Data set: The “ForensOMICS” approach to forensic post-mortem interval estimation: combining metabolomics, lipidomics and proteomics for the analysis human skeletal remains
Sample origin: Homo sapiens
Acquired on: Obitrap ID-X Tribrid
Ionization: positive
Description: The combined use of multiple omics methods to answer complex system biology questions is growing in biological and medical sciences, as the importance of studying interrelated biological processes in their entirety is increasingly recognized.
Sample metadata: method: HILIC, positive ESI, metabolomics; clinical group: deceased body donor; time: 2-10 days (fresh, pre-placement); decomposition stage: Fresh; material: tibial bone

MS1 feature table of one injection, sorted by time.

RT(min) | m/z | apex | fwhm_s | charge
2.21 | 438.3782 | 1.5e5 | 6 | -
2.21 | 395.2401 | 1.5e5 | 4 | -
2.21 | 727.0237 | 1.4e5 | 5 | -
2.21 | 482.4041 | 1.4e5 | 8 | -
2.21 | 483.3026 | 1.4e5 | 3 | -
2.21 | 580.4281 | 1.3e5 | 7 | -
2.21 | 229.1174 | 1.3e5 | 4 | -
2.21 | 267.1698 | 1.3e5 | 5 | -
2.21 | 109.1007 | 1.3e5 | 4 | -
2.21 | 396.2352 | 1.2e5 | 5 | -
2.21 | 258.1691 | 1.1e5 | 5 | -
2.21 | 346.2581 | 1.0e5 | 5 | -
2.21 | 100.1798 | 1.0e5 | 4 | -
2.21 | 250.1428 | 9.7e4 | 6 | -
2.21 | 428.2481 | 9.5e4 | 5 | -
2.21 | 102.6816 | 7.0e4 | 4 | -
2.21 | 340.3567 | 3.2e5 | 4 | -
2.21 | 513.3856 | 3.0e5 | 7 | -
2.21 | 705.0106 | 1.5e5 | 7 | -
2.21 | 829.5655 | 1.3e5 | 6 | 2
2.21 | 253.1637 | 1.1e5 | 5 | -
2.21 | 528.4045 | 9.2e4 | 11 | -
2.21 | 993.7467 | 8.5e4 | 10 | -
2.21 | 437.2349 | 6.0e4 | 5 | -
2.21 | 133.0854 | 6.0e4 | 10 | -
2.23 | 688.4820 | 1.9e5 | 7 | 2
2.23 | 270.1440 | 1.7e5 | 5 | -
2.23 | 904.8283 | 1.1e5 | 7 | -
2.23 | 630.7683 | 7.9e4 | 6 | -
2.23 | 228.1950 | 6.5e4 | 12 | -
2.24 | 624.4538 | 2.0e5 | 8 | -
2.24 | 327.0069 | 1.9e5 | 3 | -
2.24 | 535.9005 | 1.8e5 | 24 | -
2.24 | 394.2278 | 1.7e5 | 7 | -
2.24 | 270.3146 | 1.5e5 | 4 | -
2.24 | 452.3208 | 1.4e5 | 3 | -
2.24 | 573.7292 | 1.4e5 | 2 | 3
2.24 | 491.8743 | 1.4e5 | 8 | -
2.24 | 483.8764 | 1.3e5 | 3 | -
2.24 | 255.1694 | 1.2e5 | 5 | -
2.24 | 949.7208 | 1.1e5 | 7 | -
2.24 | 537.6741 | 1.0e5 | 5 | -
2.24 | 180.1014 | 9.3e4 | 5 | -
2.24 | 105.1275 | 6.1e4 | 4 | -
2.25 | 342.3723 | 2.9e5 | 5 | 1
2.25 | 559.3895 | 1.2e5 | 7 | -
2.25 | 348.2528 | 1.1e5 | 4 | -
2.26 | 223.1533 | 3.1e5 | 5 | -
2.26 | 267.1581 | 2.3e5 | 6 | -
2.26 | 186.1118 | 1.7e5 | 5 | -
2.26 | 395.3044 | 1.4e5 | 5 | -
2.26 | 245.1353 | 1.0e5 | 4 | -
2.26 | 217.1061 | 1.0e5 | 5 | -
2.26 | 472.2745 | 8.7e4 | 4 | -
2.26 | 305.1574 | 8.4e4 | 4 | -
2.26 | 181.0636 | 6.2e4 | 3 | -
2.27 | 257.0988 | 1.6e5 | 3 | -
2.27 | 358.2429 | 1.1e5 | 4 | -
2.27 | 261.1323 | 8.5e4 | 3 | -
2.27 | 555.3519 | 7.4e4 | 4 | -
2.28 | 286.3096 | 2.6e5 | 3 | -
2.28 | 732.5085 | 2.3e5 | 4 | 2
2.28 | 505.8899 | 2.0e5 | 29 | 2
2.28 | 710.9967 | 1.8e5 | 5 | -
2.28 | 754.5207 | 1.8e5 | 5 | 2
2.28 | 117.1018 | 1.8e5 | 4 | -
2.28 | 948.7161 | 1.8e5 | 6 | -
2.28 | 992.7426 | 1.7e5 | 16 | -
2.28 | 602.4408 | 1.6e5 | 11 | -
2.28 | 402.2691 | 1.4e5 | 3 | -
2.28 | 851.5781 | 1.3e5 | 5 | 2
2.28 | 660.9843 | 1.3e5 | 7 | -
2.28 | 744.5812 | 1.2e5 | 7 | -
2.28 | 832.6327 | 1.2e5 | 6 | -
2.28 | 696.4359 | 1.1e5 | 6 | -
2.28 | 905.6939 | 1.1e5 | 24 | -
2.28 | 345.1513 | 1.0e5 | 4 | -
2.28 | 817.6420 | 9.8e4 | 7 | -
2.28 | 964.7115 | 9.3e4 | 8 | -
2.28 | 721.5048 | 8.9e4 | 7 | -
2.28 | 570.4558 | 8.5e4 | 5 | -
2.28 | 184.1326 | 8.4e4 | 9 | -
2.28 | 656.5296 | 8.4e4 | 8 | -
2.28 | 621.4249 | 8.4e4 | 5 | -
2.28 | 301.1249 | 8.2e4 | 4 | -
2.28 | 674.9682 | 8.0e4 | 3 | -
2.28 | 731.4574 | 7.9e4 | 6 | -
2.28 | 533.3390 | 7.8e4 | 17 | -
2.28 | 874.0930 | 7.8e4 | 4 | -
2.28 | 536.4024 | 7.5e4 | 6 | -
2.28 | 349.1832 | 7.5e4 | 5 | -
2.28 | 700.5553 | 7.3e4 | 14 | -
2.28 | 599.8799 | 7.0e4 | 10 | -
2.28 | 646.9691 | 6.5e4 | 4 | -
2.28 | 389.2571 | 6.4e4 | 4 | -
2.28 | 514.3893 | 6.2e4 | 20 | -
2.28 | 719.4979 | 6.2e4 | 5 | -
2.28 | 877.6625 | 6.0e4 | 3 | -
2.28 | 594.9451 | 6.0e4 | 5 | -
2.28 | 105.0717 | 5.3e4 | 4 | -
2.28 | 589.0747 | 5.1e4 | 4 | -
2.28 | 921.6875 | 5.0e4 | 9 | -
2.29 | 696.4803 | 1.8e5 | 3 | 2
2.29 | 267.1793 | 1.6e5 | 5 | -
2.29 | 323.1693 | 1.4e5 | 3 | -
2.29 | 340.1959 | 1.3e5 | 3 | -
2.29 | 266.1354 | 1.2e5 | 4 | -
2.29 | 645.7796 | 1.1e5 | 3 | -
2.29 | 144.0650 | 7.5e4 | 4 | -
2.29 | 527.3290 | 7.0e4 | 4 | -
2.29 | 201.1092 | 6.3e4 | 3 | -
2.29 | 212.1639 | 5.9e4 | 3 | -
2.29 | 185.0914 | 5.3e4 | 4 | -
2.30 | 740.4612 | 7.7e4 | 7 | -
2.30 | 244.1533 | 5.5e4 | 3 | -
2.31 | 776.5339 | 1.0e5 | 6 | 2
2.32 | 229.1039 | 3.4e5 | 4 | -
2.32 | 384.2223 | 2.7e5 | 4 | -
2.32 | 228.2677 | 2.4e5 | 4 | -
2.32 | 991.6808 | 1.5e5 | 7 | -
2.32 | 873.5904 | 1.1e5 | 6 | -
2.32 | 212.1275 | 1.1e5 | 10 | -
2.32 | 215.1018 | 9.8e4 | 5 | -
2.32 | 493.9840 | 9.3e4 | 2 | -
2.32 | 199.1071 | 8.3e4 | 7 | -
2.32 | 718.4936 | 5.4e4 | 3 | -
2.32 | 729.5897 | 5.4e4 | 19 | -
2.33 | 740.5065 | 1.0e5 | 9 | -
2.34 | 603.0816 | 9.1e4 | 4 | -
2.34 | 554.3916 | 7.7e4 | 3 | -
2.35 | 285.1299 | 3.2e5 | 5 | -
2.35 | 762.5183 | 8.4e4 | 2 | 2
2.35 | 508.6588 | 8.3e4 | 16 | -
2.35 | 400.3777 | 6.5e4 | 3 | -
2.35 | 643.4473 | 6.4e4 | 3 | -
2.36 | 798.5475 | 9.0e4 | 4 | 2
2.36 | 301.1635 | 7.6e4 | 5 | -
2.36 | 229.1903 | 6.4e4 | 5 | -
2.36 | 336.3250 | 5.6e4 | 3 | -
2.37 | 227.1383 | 1.9e5 | 6 | -
2.37 | 428.2482 | 1.4e5 | 5 | -
2.37 | 341.1563 | 1.1e5 | 5 | -
2.37 | 244.2051 | 1.0e5 | 3 | -
2.37 | 219.1736 | 9.7e4 | 5 | -
2.37 | 567.7265 | 8.1e4 | 5 | -
2.37 | 603.4159 | 6.1e4 | 4 | -
2.37 | 479.3086 | 6.0e4 | 17 | -
2.38 | 425.3103 | 6.6e4 | 12 | -
2.38 | 173.4621 | 3.1e5 | 2 | -
2.38 | 643.1128 | 1.7e5 | 9 | -
2.38 | 213.1226 | 1.3e5 | 12 | -
2.38 | 186.1118 | 1.0e5 | 5 | -
2.38 | 582.0353 | 9.9e4 | 8 | -
2.38 | 521.3341 | 9.9e4 | 5 | -
2.38 | 472.9830 | 9.8e4 | 2 | -
2.38 | 273.1800 | 9.2e4 | 4 | -
2.38 | 696.8176 | 8.1e4 | 3 | -
2.38 | 597.0777 | 7.3e4 | 5 | -
2.38 | 245.1376 | 6.7e4 | 5 | -
2.38 | 279.2309 | 5.8e4 | 20 | -
2.38 | 905.8326 | 5.4e4 | 5 | -
2.39 | 514.0091 | 8.0e4 | 4 | -
2.40 | 997.6724 | 3.3e5 | 6 | 2
2.40 | 672.4636 | 1.2e5 | 7 | -
2.40 | 273.1436 | 1.1e5 | 3 | -
2.40 | 663.4519 | 8.2e4 | 32 | -
2.40 | 295.1625 | 7.4e4 | 5 | -
2.40 | 174.1483 | 5.6e4 | 3 | -
2.40 | 372.2591 | 5.4e4 | 5 | -
2.41 | 354.2163 | 1.1e5 | 3 | -
2.41 | 687.9320 | 8.6e4 | 21 | -
2.42 | 282.0738 | 1.3e5 | 5 | -
2.42 | 215.9776 | 7.1e4 | 3 | -
2.42 | 419.3148 | 7.0e4 | 21 | -
2.42 | 156.1014 | 6.6e4 | 7 | -
2.42 | 271.1643 | 5.3e4 | 4 | -
2.42 | 174.1119 | 5.1e4 | 4 | -
2.43 | 715.8211 | 3.1e5 | 5 | -
2.43 | 753.8467 | 2.3e5 | 6 | -
2.43 | 570.3946 | 1.8e5 | 3 | -
2.43 | 570.1442 | 1.7e5 | 4 | -
2.43 | 226.1430 | 1.6e5 | 4 | -
2.43 | 270.1691 | 1.4e5 | 4 | -
2.43 | 581.1509 | 1.1e5 | 7 | -
2.43 | 725.8333 | 9.3e4 | 5 | -
2.43 | 511.3261 | 8.2e4 | 15 | -
2.43 | 384.2952 | 8.1e4 | 14 | -
2.43 | 290.0438 | 7.7e4 | 7 | -
2.43 | 228.2314 | 7.4e4 | 5 | -
2.43 | 338.3408 | 7.3e4 | 4 | -
2.43 | 554.3922 | 5.9e4 | 10 | -
2.43 | 326.2315 | 5.8e4 | 9 | -
2.43 | 372.2486 | 5.3e4 | 3 | -
2.44 | 715.1524 | 3.1e5 | 6 | 1
2.44 | 250.1430 | 2.3e5 | 4 | 1
2.44 | 172.0962 | 1.7e5 | 7 | -
2.44 | 558.8871 | 1.5e5 | 3 | 2
2.44 | 559.1376 | 1.0e5 | 5 | -
2.44 | 354.2376 | 9.1e4 | 5 | -
2.44 | 472.2741 | 8.8e4 | 7 | -
2.44 | 171.1123 | 6.5e4 | 8 | -
2.44 | 394.2285 | 5.6e4 | 7 | -
2.44 | 467.2999 | 5.3e4 | 14 | -
2.46 | 754.8498 | 1.0e5 | 9 | -
2.46 | 229.1539 | 9.7e4 | 8 | -
2.47 | 729.8278 | 2.4e5 | 5 | 3
2.47 | 744.5029 | 2.3e5 | 4 | 3
2.47 | 754.5162 | 2.2e5 | 6 | -
2.47 | 210.1095 | 2.1e5 | 6 | -
2.47 | 569.8933 | 1.6e5 | 6 | -
2.47 | 580.9001 | 1.4e5 | 4 | -
2.47 | 591.9062 | 1.4e5 | 3 | -
2.47 | 592.1574 | 1.2e5 | 5 | -
2.47 | 562.8855 | 9.5e4 | 4 | -
2.47 | 493.6492 | 9.2e4 | 13 | -
2.47 | 822.5714 | 8.2e4 | 6 | -
2.47 | 563.1365 | 8.1e4 | 6 | -
2.47 | 753.9710 | 6.7e4 | 7 | -
2.47 | 142.1221 | 6.6e4 | 7 | -
2.47 | 134.0595 | 5.9e4 | 3 | -
2.47 | 251.1360 | 5.1e4 | 6 | -
2.48 | 340.1959 | 1.8e5 | 4 | -
2.48 | 271.1280 | 1.1e5 | 4 | -
2.48 | 293.1100 | 5.8e4 | 3 | -
2.48 | 188.1275 | 5.6e4 | 3 | -
2.49 | 768.5225 | 1.2e5 | 5 | 3
2.49 | 759.1785 | 1.1e5 | 4 | 3
2.49 | 783.1970 | 1.0e5 | 5 | 3
2.49 | 602.9129 | 7.2e4 | 3 | -
2.49 | 797.8730 | 6.4e4 | 5 | 3
2.49 | 395.3044 | 6.2e4 | 4 | -
2.49 | 909.6200 | 5.9e4 | 8 | -
2.49 | 775.9837 | 5.8e4 | 6 | -
2.50 | 745.1722 | 1.4e5 | 6 | -
2.50 | 638.9711 | 1.0e5 | 14 | -
2.50 | 573.8921 | 9.6e4 | 3 | 2
2.50 | 568.4767 | 7.5e4 | 13 | -
2.50 | 773.8529 | 7.5e4 | 5 | 3
2.50 | 445.2874 | 7.4e4 | 6 | -
2.50 | 389.2570 | 6.4e4 | 11 | -
2.50 | 182.0918 | 5.9e4 | 10 | -
2.50 | 251.1845 | 5.7e4 | 21 | -
2.50 | 866.5961 | 5.6e4 | 7 | -
2.50 | 244.1535 | 5.2e4 | 5 | -
2.51 | 621.8928 | 1.1e5 | 9 | -
2.51 | 364.1859 | 9.9e4 | 5 | -
2.51 | 516.3001 | 9.8e4 | 5 | -
2.51 | 567.3603 | 9.6e4 | 14 | -
2.51 | 788.8630 | 5.0e4 | 3 | 3
2.51 | 579.9265 | 3.3e5 | 10 | -
2.51 | 491.3730 | 2.3e5 | 13 | -
2.51 | 816.6384 | 2.0e5 | 15 | -
2.51 | 209.1377 | 1.8e5 | 6 | -
2.51 | 646.4672 | 1.7e5 | 15 | -
2.51 | 721.5048 | 1.7e5 | 5 | 1
2.51 | 876.6591 | 1.6e5 | 9 | 1
2.51 | 653.4242 | 1.6e5 | 6 | -
2.51 | 753.4696 | 1.6e5 | 5 | -
2.51 | 538.0093 | 1.5e5 | 5 | -
2.51 | 574.1432 | 1.4e5 | 3 | -
2.51 | 478.9739 | 1.4e5 | 5 | -
2.51 | 522.9997 | 1.3e5 | 11 | 3
2.51 | 526.4301 | 1.3e5 | 9 | -
2.51 | 709.9449 | 1.3e5 | 5 | -
2.51 | 508.9927 | 1.3e5 | 2 | -
2.51 | 614.1706 | 1.3e5 | 3 | -
2.51 | 684.5604 | 1.3e5 | 10 | -
2.51 | 508.3243 | 1.2e5 | 15 | -
2.51 | 443.2318 | 1.2e5 | 5 | -
2.51 | 469.3598 | 1.1e5 | 2 | -
2.51 | 131.1619 | 1.1e5 | 19 | -
2.51 | 631.9140 | 1.1e5 | 3 | -
2.51 | 744.5814 | 1.1e5 | 5 | -
2.51 | 861.6674 | 1.1e5 | 18 | -
2.51 | 558.4156 | 1.1e5 | 35 | -
2.51 | 508.4558 | 1.0e5 | 5 | -
2.51 | 603.1638 | 1.0e5 | 5 | -
2.51 | 612.5027 | 9.5e4 | 8 | -
2.51 | 471.7947 | 9.3e4 | 22 | -
2.51 | 596.5081 | 9.1e4 | 11 | -
2.51 | 552.4818 | 9.0e4 | 7 | -
2.51 | 585.1492 | 9.0e4 | 3 | -
2.51 | 837.0882 | 8.9e4 | 8 | -
2.51 | 577.8658 | 8.9e4 | 3 | -
2.51 | 327.3804 | 8.7e4 | 4 | -
2.51 | 793.0624 | 8.4e4 | 6 | -
2.51 | 404.2173 | 8.4e4 | 3 | -
2.51 | 797.4953 | 8.2e4 | 11 | 2
2.51 | 731.9587 | 7.6e4 | 20 | -
2.51 | 521.3336 | 7.3e4 | 6 | -
2.51 | 820.0082 | 7.3e4 | 5 | -
2.51 | 254.1362 | 7.3e4 | 3 | -
2.51 | 556.4403 | 6.9e4 | 10 | -
2.51 | 424.3627 | 6.8e4 | 11 | -
2.51 | 496.4199 | 6.8e4 | 20 | -
2.51 | 804.4869 | 6.7e4 | 7 | -
2.51 | 690.9945 | 6.7e4 | 6 | -
2.51 | 233.0753 | 6.4e4 | 6 | -
2.51 | 599.8800 | 6.3e4 | 5 | -
2.51 | 524.4503 | 6.3e4 | 6 | -
2.51 | 611.0516 | 6.2e4 | 9 | -
2.51 | 921.6887 | 6.2e4 | 7 | -
2.51 | 646.9687 | 6.1e4 | 5 | -
2.51 | 108.0552 | 5.6e4 | 5 | -
2.51 | 328.1955 | 5.3e4 | 5 | -
2.51 | 609.3972 | 5.3e4 | 7 | -
2.51 | 102.1273 | 5.2e4 | 6 | -
2.51 | 708.5092 | 5.1e4 | 6 | -
2.51 | 480.4249 | 5.0e4 | 16 | -
2.51 | 626.0618 | 5.0e4 | 4 | -
2.53 | 333.2527 | 7.5e4 | 3 | -
2.54 | 631.4122 | 1.3e5 | 6 | -
2.54 | 238.1641 | 9.8e4 | 3 | -
2.54 | 281.1466 | 7.5e4 | 5 | -
2.55 | 525.3228 | 5.0e4 | 3 | -
2.56 | 367.2093 | 2.6e5 | 11 | -
2.56 | 457.3014 | 8.3e4 | 4 | -
2.56 | 301.2151 | 8.1e4 | 6 | -
2.57 | 697.4508 | 2.1e5 | 4 | 2
2.57 | 572.4306 | 2.0e5 | 14 | -
2.57 | 719.4642 | 2.0e5 | 4 | 2
2.57 | 319.2258 | 1.7e5 | 6 | -
2.57 | 772.6124 | 1.5e5 | 11 | 1
2.57 | 675.4381 | 1.5e5 | 6 | 2
2.57 | 516.0069 | 1.4e5 | 3 | -
2.57 | 337.2363 | 1.1e5 | 6 | -
2.57 | 536.4020 | 1.0e5 | 5 | -
2.57 | 332.3301 | 8.4e4 | 6 | -
2.57 | 653.9271 | 7.8e4 | 7 | -
2.57 | 390.2847 | 7.5e4 | 5 | -
2.57 | 408.3678 | 6.3e4 | 8 | -
2.57 | 540.4456 | 6.0e4 | 13 | -
2.57 | 596.7109 | 5.2e4 | 8 | -
2.58 | 253.1637 | 1.7e5 | 4 | -
2.58 | 356.1809 | 1.4e5 | 4 | -
2.59 | 763.9919 | 1.1e5 | 5 | -
2.59 | 279.1317 | 1.1e5 | 3 | -
2.59 | 218.1380 | 5.6e4 | 3 | -
2.60 | 257.1488 | 3.2e5 | 3 | -
2.60 | 284.1596 | 3.1e5 | 4 | -
2.60 | 356.2173 | 3.1e5 | 3 | -
2.60 | 231.0968 | 3.0e5 | 2 | -
2.60 | 275.1997 | 2.8e5 | 3 | -
2.60 | 182.0806 | 2.8e5 | 2 | -
2.60 | 245.1487 | 2.7e5 | 2 | -
2.60 | 197.0915 | 2.4e5 | 3 | -
2.60 | 214.1431 | 2.3e5 | 4 | -
2.60 | 172.0962 | 2.3e5 | 5 | -
2.60 | 269.1487 | 2.0e5 | 3 | -
2.60 | 300.1546 | 2.0e5 | 4 | -
2.60 | 291.1945 | 2.0e5 | 4 | -
2.60 | 342.1653 | 2.0e5 | 3 | -
2.60 | 304.2990 | 1.8e5 | 10 | -
2.60 | 327.2149 | 1.8e5 | 3 | -
2.60 | 786.5973 | 1.8e5 | 2 | -
2.60 | 362.2531 | 1.8e5 | 4 | -
2.60 | 156.1013 | 1.8e5 | 3 | -
2.60 | 312.1545 | 1.8e5 | 3 | -
2.60 | 245.1124 | 1.6e5 | 5 | -
2.60 | 741.4770 | 1.6e5 | 3 | 2
2.60 | 377.2307 | 1.6e5 | 8 | -
2.60 | 287.1958 | 1.5e5 | 2 | -
2.60 | 920.6845 | 1.4e5 | 21 | -
2.60 | 441.2700 | 1.4e5 | 5 | -
2.60 | 168.1014 | 1.4e5 | 3 | -
2.60 | 212.1274 | 1.4e5 | 8 | -
2.60 | 344.2173 | 1.3e5 | 2 | -
2.60 | 340.1859 | 1.3e5 | 3 | -
2.60 | 297.1901 | 1.3e5 | 5 | -
2.60 | 112.0752 | 1.3e5 | 3 | -
2.60 | 282.1438 | 1.3e5 | 4 | -
2.60 | 452.2496 | 1.3e5 | 2 | -
2.60 | 682.9972 | 1.3e5 | 20 | -
2.60 | 387.2373 | 1.2e5 | 3 | -
2.60 | 350.1698 | 1.2e5 | 3 | -
2.60 | 243.1694 | 1.2e5 | 2 | -
2.60 | 354.2019 | 1.2e5 | 2 | -
2.60 | 330.1649 | 1.1e5 | 2 | -
2.60 | 314.2166 | 1.1e5 | 3 | -
2.60 | 788.6069 | 1.1e5 | 30 | -
2.60 | 358.2326 | 1.1e5 | 3 | -
2.60 | 807.5161 | 1.1e5 | 2 | -
2.60 | 137.0704 | 1.1e5 | 8 | -
2.60 | 328.1858 | 1.0e5 | 3 | -
2.60 | 397.2076 | 1.0e5 | 2 | -
2.60 | 399.2230 | 9.8e4 | 2 | -
2.60 | 114.0545 | 9.7e4 | 3 | -
2.60 | 359.2210 | 9.6e4 | 3 | -
2.60 | 358.2071 | 9.5e4 | 3 | -
2.60 | 286.1641 | 9.4e4 | 4 | -
2.60 | 368.2151 | 9.3e4 | 5 | -
2.60 | 361.2365 | 9.2e4 | 2 | -
2.60 | 267.1313 | 8.6e4 | 4 | -
2.60 | 288.1797 | 8.4e4 | 6 | -
2.60 | 139.1112 | 8.0e4 | 3 | -
2.60 | 128.1066 | 8.0e4 | 3 | -
2.60 | 242.1743 | 7.2e4 | 3 | -
2.60 | 366.2009 | 6.3e4 | 3 | -
2.60 | 720.4671 | 6.1e4 | 3 | -
2.60 | 224.1273 | 5.8e4 | 8 | -
